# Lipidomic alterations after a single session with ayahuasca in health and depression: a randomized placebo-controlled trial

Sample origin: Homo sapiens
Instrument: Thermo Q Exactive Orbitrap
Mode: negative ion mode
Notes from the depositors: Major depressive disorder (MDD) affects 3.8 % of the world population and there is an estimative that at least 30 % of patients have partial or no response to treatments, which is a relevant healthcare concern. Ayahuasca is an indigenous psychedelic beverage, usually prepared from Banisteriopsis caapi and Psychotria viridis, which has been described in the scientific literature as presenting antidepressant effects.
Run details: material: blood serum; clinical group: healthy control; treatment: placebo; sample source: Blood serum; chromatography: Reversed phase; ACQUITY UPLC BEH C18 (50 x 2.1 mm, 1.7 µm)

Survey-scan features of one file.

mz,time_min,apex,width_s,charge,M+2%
385.9704,1.30,1.6e5,22,-,-
436.8578,1.30,1.0e5,51,-,-
755.0712,1.31,1.9e5,4,1,-
519.2597,1.31,1.0e5,4,-,-
118.0510,1.32,1.7e5,17,-,-
144.0277,1.33,2.0e5,4,-,-
125.9000,1.33,1.2e5,4,-,-
203.0284,1.34,2.2e5,16,-,-
313.2385,1.36,1.0e5,26,-,-
761.3541,1.37,3.1e5,5,1,-
412.9046,1.37,2.6e5,13,-,-
146.9610,1.37,1.5e5,35,-,-
162.9398,1.37,1.5e5,12,-,-
764.3285,1.37,1.4e5,4,-,-
131.0462,1.37,1.1e5,12,-,-
270.9351,1.38,2.2e5,14,-,-
430.8606,1.38,1.5e5,21,-,-
125.9000,1.38,1.1e5,14,-,-
236.9922,1.38,1.1e5,63,-,-
238.9940,1.39,1.8e5,19,-,-
142.9750,1.39,1.7e5,12,-,-
374.9197,1.39,1.1e5,12,-,-
320.9969,1.41,2.8e5,17,-,-
144.0277,1.41,2.5e5,19,-,-
140.9716,1.41,2.0e5,17,-,-
625.1637,1.41,1.2e5,6,-,-
136.9359,1.41,9.3e4,41,-,-
141.0111,1.43,4.0e5,18,-,-
533.2755,1.43,3.9e5,6,1,-
330.9016,1.43,2.1e5,22,-,-
146.9600,1.43,2.1e5,49,-,-
352.9380,1.43,1.5e5,15,-,-
200.1737,1.43,1.4e5,14,-,-
172.9514,1.43,1.1e5,12,-,-
408.8789,1.43,1.1e5,29,-,-
327.1805,1.43,1.0e5,32,-,-
689.1763,1.44,2.1e5,4,-,-
433.9550,1.47,1.4e5,35,-,-
293.9454,1.47,1.1e5,63,-,-
239.0958,1.47,1.0e5,6,-,-
753.1892,1.48,1.7e5,6,-,-
467.3123,1.48,1.7e5,6,-,-
817.2010,1.53,1.1e5,4,-,-
469.1396,1.54,4.5e5,5,1,38
431.1835,1.54,1.6e5,4,-,-
499.1711,1.54,1.5e5,5,-,-
987.0910,1.54,1.1e5,6,-,-
225.1860,1.55,1.6e5,7,-,-
332.8838,1.57,1.6e5,64,-,-
140.9129,1.57,1.6e5,53,-,-
234.1025,1.57,1.3e5,4,-,-
178.0954,1.57,9.4e4,23,-,-
467.3739,1.59,2.1e5,7,1,-
141.0627,1.59,1.5e5,5,-,-
537.4158,1.62,1.8e5,11,-,-
145.0869,1.62,9.5e4,35,-,-
141.0263,1.62,9.4e4,18,-,-
187.1339,1.63,1.0e5,59,-,-
188.8975,1.64,2.4e5,51,-,-
236.9529,1.65,1.2e5,49,-,-
346.8785,1.66,2.4e5,52,-,-
274.9717,1.68,5.2e5,65,-,-
220.1190,1.68,1.6e5,7,-,-
142.9097,1.68,1.2e5,52,-,-
336.8937,1.68,1.2e5,41,-,-
312.8988,1.69,3.0e5,20,-,-
233.9782,1.69,1.6e5,125,-,-
457.2356,1.69,1.3e5,6,-,-
572.8050,1.69,1.2e5,26,-,-
365.8885,1.69,1.1e5,45,-,-
494.8278,1.69,1.0e5,49,-,-
445.3322,1.70,1.8e5,17,-,-
130.9922,1.70,1.3e5,24,-,-
172.9654,1.70,1.1e5,15,-,-
412.8737,1.70,1.0e5,28,-,-
534.8201,1.70,9.8e4,62,-,-
293.8910,1.71,3.5e5,50,-,-
467.3121,1.71,1.7e5,10,-,-
289.9085,1.72,1.1e5,22,-,-
364.9282,1.72,1.0e5,37,-,-
469.8852,1.75,2.1e5,19,-,-
435.8608,1.75,1.5e5,57,-,-
348.8754,1.75,1.4e5,34,-,-
392.9057,1.76,3.3e5,65,-,-
256.9194,1.77,1.2e5,41,-,-
172.9500,1.77,1.2e5,17,-,-
295.9202,1.79,1.4e5,27,-,-
433.2354,1.79,1.4e5,7,-,-
125.9001,1.79,1.2e5,10,-,-
561.3070,1.80,2.8e5,5,1,-
294.8882,1.80,2.7e5,26,-,-
352.9487,1.80,1.7e5,28,-,-
442.8665,1.80,1.2e5,43,-,-
512.8382,1.80,1.2e5,15,-,-
817.2009,1.80,1.0e5,9,-,-
366.8858,1.81,2.2e5,22,-,-
334.8965,1.81,2.1e5,29,-,-
546.2590,1.81,1.8e5,43,-,-
220.9959,1.81,1.4e5,40,-,-
654.8079,1.81,1.1e5,25,-,-
334.9383,1.81,9.3e4,4,-,-
434.8611,1.82,4.3e5,63,-,-
311.9015,1.82,3.7e5,52,-,-
268.9014,1.82,2.1e5,53,-,-
190.8945,1.82,1.7e5,51,-,-
352.9286,1.82,9.6e4,62,-,-
307.9930,1.84,2.2e5,62,-,-
300.9120,1.84,1.1e5,21,-,-
197.9630,1.86,3.5e5,3,-,-
230.0281,1.86,2.0e5,3,-,-
397.9305,1.87,2.0e5,9,-,-
240.9453,1.87,1.3e5,88,-,-
123.0564,1.87,9.5e4,13,-,-
194.9397,1.89,2.4e5,12,-,-
337.2358,1.89,1.5e5,7,-,-
479.9338,1.89,1.4e5,2,-,-
357.1918,1.89,1.3e5,9,-,-
278.9397,1.89,9.8e4,7,-,-
253.1440,1.89,9.4e4,27,-,-
364.9783,1.90,3.5e5,5,-,-
467.3112,1.90,3.1e5,13,-,-
256.9578,1.90,2.3e5,16,-,-
194.9885,1.90,2.1e5,6,-,-
276.9917,1.90,2.1e5,4,-,-
446.9816,1.90,1.8e5,4,-,-
360.9428,1.90,1.7e5,6,-,-
271.1186,1.90,1.6e5,7,-,-
331.1395,1.90,1.6e5,5,-,-
560.9367,1.90,1.6e5,4,-,-
401.2181,1.90,1.5e5,4,-,-
508.9359,1.90,1.4e5,4,-,-
343.1757,1.90,1.4e5,8,-,-
547.3105,1.90,1.3e5,9,-,-
183.0331,1.90,1.1e5,4,-,-
282.9480,1.91,5.6e5,7,-,-
582.9190,1.91,5.1e5,6,1,-
118.9695,1.91,4.9e5,7,-,-
567.0059,1.91,4.8e5,4,-,-
686.9583,1.91,4.2e5,4,-,-
526.9873,1.91,4.1e5,4,-,-
390.0004,1.91,4.0e5,4,-,-
364.9511,1.91,3.9e5,5,-,-
492.9902,1.91,3.8e5,4,-,-
301.2175,1.91,3.7e5,3,-,-
656.9964,1.91,3.5e5,3,-,-
410.9871,1.91,3.3e5,4,-,-
664.9219,1.91,3.2e5,4,-,-
627.0185,1.91,2.9e5,5,-,-
591.0245,1.91,2.7e5,3,-,-
358.9948,1.91,2.7e5,4,-,-
330.9997,1.91,2.4e5,5,-,-
417.2124,1.91,2.3e5,5,-,-
472.0030,1.91,2.2e5,4,-,-
431.2283,1.91,2.2e5,6,-,-
446.9541,1.91,2.1e5,4,-,-
537.3465,1.91,2.1e5,5,-,-
297.0079,1.91,2.1e5,10,-,-
746.9249,1.91,1.8e5,4,-,-
608.9906,1.91,1.8e5,4,-,-
314.9820,1.91,1.7e5,13,-,-
489.2701,1.91,1.6e5,4,-,-
528.9569,1.91,1.6e5,4,-,-
171.0274,1.91,1.6e5,6,-,-
225.9943,1.91,1.6e5,4,-,-
317.1603,1.91,1.6e5,7,-,-
257.0518,1.91,1.5e5,7,-,-
348.9656,1.91,1.4e5,4,-,-
327.0001,1.91,1.4e5,8,-,-
600.8742,1.91,1.4e5,6,-,-
359.1708,1.91,1.4e5,9,-,-
660.8965,1.91,1.2e5,6,-,-
113.0608,1.91,1.2e5,7,-,-
371.1696,1.91,1.1e5,13,-,-
284.9904,1.91,1.0e5,22,-,-
277.9423,1.91,9.6e4,6,-,-
378.0582,1.91,9.3e4,8,-,-
478.9339,1.92,5.2e5,9,-,-
545.0156,1.92,4.9e5,4,-,-
582.9730,1.92,3.9e5,4,-,-
649.0091,1.92,3.1e5,4,-,-
198.9755,1.92,2.7e5,7,-,-
738.9994,1.92,2.6e5,4,-,-
522.8976,1.92,2.0e5,5,-,-
282.9755,1.92,1.9e5,5,-,-
155.0323,1.92,1.9e5,6,-,-
578.8926,1.92,1.8e5,7,-,-
413.0028,1.92,1.7e5,4,-,-
329.1605,1.92,1.7e5,4,-,-
426.9333,1.92,1.6e5,5,-,-
259.1187,1.92,1.5e5,11,-,-
333.1552,1.92,1.4e5,5,-,-
518.8718,1.92,1.4e5,7,-,-
398.9272,1.92,1.3e5,9,-,-
543.2837,1.92,1.2e5,9,-,-
742.8443,1.92,1.2e5,3,-,-
136.9359,1.92,1.1e5,15,-,-
168.0301,1.92,1.0e5,87,-,-
257.1029,1.92,1.0e5,8,-,-
217.1080,1.92,9.6e4,23,-,-
445.2441,1.92,9.6e4,5,-,-
301.1653,1.92,9.5e4,9,-,-
129.9758,1.93,4.0e5,5,-,-
255.9601,1.93,3.8e5,10,1,-
359.9466,1.93,2.8e5,5,-,-
660.8411,1.93,1.9e5,6,-,-
539.4314,1.93,1.9e5,13,-,-
664.9767,1.93,1.8e5,4,-,-
283.0286,1.93,1.6e5,11,-,-
374.9198,1.93,1.1e5,11,-,-
176.9835,1.93,1.1e5,13,-,-
200.9451,1.95,5.6e5,10,-,-
496.8899,1.95,3.1e5,10,-,-
414.8868,1.96,5.0e5,34,1,-
231.1753,1.96,1.2e5,6,-,-
176.9291,1.96,1.1e5,7,-,-
479.9344,1.96,1.0e5,3,-,-
323.2204,1.96,9.3e4,8,-,-
144.0276,1.97,2.6e5,8,-,-
174.0019,1.97,1.5e5,4,-,-
556.8565,1.97,1.4e5,15,-,-
197.9630,1.98,3.6e5,8,-,-
230.0282,1.98,2.1e5,6,-,-
396.8764,1.98,1.5e5,13,-,-
121.9441,2.01,5.0e5,209,-,-
147.9629,2.01,2.1e5,207,-,-
456.8433,2.02,9.3e4,11,-,-
247.1703,2.05,2.4e5,5,-,-
375.8938,2.05,2.1e5,84,-,-
474.8535,2.05,2.0e5,21,-,-
141.0260,2.05,9.8e4,4,-,-
300.9120,2.07,1.2e5,76,-,-
172.9650,2.07,9.6e4,10,-,-
165.0407,2.11,9.4e4,57,-,-
309.2047,2.13,1.7e5,6,-,-
314.8733,2.13,1.2e5,74,-,-
113.0245,2.17,9.3e4,46,-,-
323.1891,2.18,1.2e5,6,-,-
172.9655,2.18,1.0e5,11,-,-
409.2356,2.21,1.0e5,7,-,-
194.9058,2.22,2.1e5,79,-,-
146.9605,2.22,1.8e5,18,-,-
330.9558,2.24,1.6e5,135,-,-
156.9514,2.24,1.1e5,69,-,-
162.9398,2.28,1.6e5,9,-,-
142.9751,2.28,1.4e5,8,-,-
246.9942,2.28,9.8e4,14,-,-
330.9016,2.29,2.2e5,9,-,-
238.9939,2.29,1.8e5,7,-,-
144.0277,2.29,1.7e5,18,-,-
141.0244,2.29,1.6e5,19,-,-
430.8604,2.29,1.3e5,9,-,-
408.8792,2.29,1.1e5,13,-,-
320.9968,2.30,2.1e5,10,-,-
146.9600,2.30,1.9e5,16,-,-
270.9351,2.30,1.9e5,10,-,-
412.9046,2.30,1.7e5,7,-,-
352.9382,2.30,1.3e5,11,-,-
141.0111,2.32,3.2e5,18,-,-
172.9499,2.32,1.1e5,24,-,-
402.9996,2.32,9.3e4,10,-,-
141.0616,2.34,1.7e5,19,-,-
136.9359,2.39,1.0e5,36,-,-
307.1222,2.41,1.8e5,4,-,-
183.0047,2.43,9.5e4,90,-,-
332.8838,2.44,1.5e5,73,-,-
172.9652,2.45,1.0e5,8,-,-
356.9763,2.48,1.4e5,31,-,-
146.9603,2.50,1.7e5,20,-,-
293.9453,2.50,1.4e5,65,-,-
117.0193,2.55,9.4e4,55,-,-
141.0627,2.59,1.4e5,10,-,-
385.2360,2.59,1.1e5,5,-,-
352.9485,2.60,1.6e5,77,-,-
140.9722,2.61,1.6e5,10,-,-
141.0115,2.62,2.7e5,16,-,-
274.9717,2.65,5.3e5,96,-,-
141.0244,2.65,1.3e5,16,-,-
435.8608,2.67,1.6e5,76,-,-
274.8793,2.70,1.0e5,24,-,-
129.0194,2.72,1.2e5,41,-,-
654.8079,2.72,9.2e4,44,-,-
141.0109,2.73,2.9e5,4,-,-
494.8277,2.75,1.3e5,51,-,-
431.3011,2.77,1.1e5,7,-,-
512.8383,2.78,1.8e5,60,-,-
436.8581,2.78,1.0e5,66,-,-
172.9500,2.79,1.1e5,35,-,-
172.9655,2.79,1.0e5,21,-,-
312.8987,2.81,3.7e5,93,-,-
186.1135,2.81,9.4e4,64,-,-
311.9015,2.82,4.8e5,86,-,-
141.0111,2.82,2.8e5,10,-,-
146.9600,2.82,1.7e5,24,-,-
508.8125,2.83,2.0e5,48,1,-
434.8611,2.84,4.8e5,84,-,-
282.9482,2.84,9.7e4,52,-,-
294.9425,2.84,9.6e4,73,-,-
334.9927,2.86,1.3e5,67,-,-
534.8200,2.87,1.0e5,40,-,-
293.8910,2.88,4.7e5,138,-,-
140.9724,2.88,1.5e5,22,-,-
352.8570,2.88,1.1e5,46,-,-
452.8725,2.88,1.0e5,45,-,-
453.1980,2.88,9.9e4,6,-,-
375.2206,2.89,5.5e5,7,1,-
430.8354,2.89,3.1e5,56,1,22
392.9064,2.91,3.9e5,149,-,-
572.8053,2.94,1.7e5,48,-,-
172.9655,2.94,1.0e5,35,-,-
141.0628,2.98,1.2e5,4,-,-
300.0805,2.98,1.0e5,13,-,-
372.8650,2.99,2.5e5,62,-,-
376.8910,2.99,1.4e5,74,-,-
173.0454,2.99,1.0e5,85,-,-
392.8508,2.99,9.3e4,32,-,-
294.8882,3.00,3.5e5,76,-,-
328.9588,3.04,3.4e5,206,-,-
365.8884,3.04,1.8e5,111,-,-
272.8833,3.04,9.6e4,71,-,-
442.8664,3.05,2.1e5,126,-,-
234.9287,3.05,1.5e5,58,-,-
141.0086,3.05,1.0e5,12,-,-
524.2781,3.07,2.7e5,7,1,-
329.2485,3.07,2.1e5,7,-,-
235.9209,3.08,1.1e5,77,-,-
217.0132,3.09,1.6e5,5,-,-
448.8460,3.09,1.3e5,63,-,-
628.7459,3.09,9.2e4,57,-,-
141.0113,3.10,3.0e5,24,1,-
249.1496,3.10,1.1e5,20,-,-
146.9600,3.11,1.9e5,24,-,-
141.0244,3.11,1.4e5,20,-,-
216.9914,3.13,2.6e5,9,-,-
304.9641,3.14,1.3e5,79,-,-
337.1425,3.15,3.5e5,6,-,-
347.1714,3.16,3.9e5,6,-,-
118.9182,3.16,2.9e5,182,-,-
339.1395,3.16,1.6e5,4,-,-
218.9632,3.16,1.2e5,41,-,-
146.9599,3.18,1.9e5,31,-,-
433.9550,3.18,1.7e5,65,-,-
125.9001,3.18,1.1e5,24,-,-
412.8242,3.18,1.1e5,43,-,-
114.9362,3.18,1.0e5,10,-,-
146.9720,3.20,2.1e5,206,-,-
385.9703,3.23,1.8e5,100,-,-
217.0171,3.24,1.2e5,10,-,-
140.9734,3.24,1.2e5,7,-,-
141.0115,3.26,2.7e5,37,-,-
500.2782,3.27,3.2e5,7,1,-
276.9312,3.27,1.1e5,60,-,-
457.9983,3.29,1.3e5,33,-,-
216.9942,3.30,2.9e5,10,-,-
295.9201,3.30,2.7e5,124,-,-
216.9886,3.30,1.7e5,7,-,-
141.0256,3.30,9.5e4,7,-,-
467.3118,3.32,2.3e5,16,-,-
267.2328,3.32,1.8e5,10,-,-
301.0106,3.32,1.3e5,44,-,-
248.0799,3.32,1.1e5,78,-,-
236.9530,3.33,1.7e5,92,-,-
125.8999,3.33,1.2e5,19,-,-
490.8730,3.33,1.1e5,42,-,-
241.1445,3.33,9.6e4,25,-,-
468.8369,3.35,1.1e5,18,-,-
217.0129,3.36,4.4e5,30,-,-
469.8852,3.37,3.6e5,122,-,-
593.4783,3.37,1.3e5,29,-,-
217.0905,3.38,1.7e5,5,-,-
141.0629,3.38,1.1e5,15,-,-
149.0606,3.38,9.7e4,12,-,-
194.9280,3.40,1.3e5,44,-,-
218.9991,3.41,5.1e5,59,-,-
568.9477,3.41,1.4e5,25,-,-
367.8855,3.41,1.0e5,29,-,-
330.8926,3.42,2.7e5,67,-,-
201.0155,3.42,1.7e5,7,-,-
319.9959,3.42,1.0e5,17,-,-
217.0138,3.43,5.0e5,24,-,-
441.0177,3.43,4.4e5,21,-,-
360.9766,3.43,4.0e5,28,-,-
375.9955,3.43,4.0e5,31,1,-
390.9137,3.43,2.9e5,52,-,-
217.0874,3.43,2.2e5,25,-,-
188.0353,3.43,1.6e5,99,-,-
412.9501,3.43,1.2e5,34,-,-
178.9782,3.43,9.8e4,27,-,-
344.9988,3.44,2.6e5,23,-,-
380.0049,3.44,1.9e5,14,-,-
442.9794,3.44,1.7e5,27,-,-
157.0355,3.44,1.6e5,20,-,-
599.0065,3.44,1.4e5,8,-,-
547.8624,3.44,1.3e5,10,-,-
501.0262,3.44,1.1e5,12,-,-
523.0204,3.44,1.0e5,25,-,-
320.9942,3.44,9.5e4,17,-,-
394.9812,3.46,5.0e5,20,1,-
255.9485,3.46,4.6e5,22,-,-
314.9157,3.46,3.1e5,24,-,-
532.9815,3.46,2.9e5,20,-,-
